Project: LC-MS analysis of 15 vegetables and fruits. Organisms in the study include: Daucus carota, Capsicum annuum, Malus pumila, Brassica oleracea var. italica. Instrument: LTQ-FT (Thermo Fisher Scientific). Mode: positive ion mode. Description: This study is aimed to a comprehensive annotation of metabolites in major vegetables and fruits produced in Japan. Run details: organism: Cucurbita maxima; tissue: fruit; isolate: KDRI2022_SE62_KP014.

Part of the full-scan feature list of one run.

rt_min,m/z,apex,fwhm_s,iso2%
77.70,674.483,1.6e4,41,-
77.70,959.678,1.4e4,26,-
77.70,615.790,1.3e4,37,-
77.70,1120.590,9.1e3,26,-
77.70,518.097,8.6e3,25,-
77.70,103.667,7.9e3,22,-
77.70,847.054,7.5e3,70,-
77.70,480.310,7.4e3,26,-
77.70,518.498,6.8e3,30,-
77.78,556.280,4.5e4,30,-
77.78,537.298,4.0e4,26,-
77.78,614.738,3.5e4,37,-
77.78,545.283,3.3e4,26,-
77.78,673.218,3.0e4,37,-
77.78,1062.596,3.0e4,18,-
77.78,803.940,2.8e4,22,-
77.78,750.202,2.6e4,48,-
77.78,795.953,2.2e4,17,-
77.78,747.085,2.2e4,29,-
77.78,671.960,1.9e4,45,-
77.78,278.639,1.8e4,26,-
77.78,964.823,1.8e4,29,-
77.78,286.625,1.6e4,33,-
77.78,967.416,1.5e4,33,-
77.78,492.273,1.4e4,34,-
77.78,751.769,1.1e4,37,-
77.78,839.163,9.8e3,37,-
77.78,544.782,9.0e3,26,-
77.78,518.575,7.2e3,33,-
77.78,518.523,7.0e3,22,-
77.78,518.121,5.7e3,26,-
77.78,325.212,5.0e3,71,-
77.87,540.306,5.0e4,30,-
77.87,518.471,1.4e4,26,-
77.87,610.565,1.0e4,106,-
77.87,847.066,6.4e3,69,-
77.87,437.266,4.7e3,77,-
77.92,636.356,8.7e3,19,-
77.99,520.266,1.3e4,37,-
77.99,719.440,6.8e3,15,-
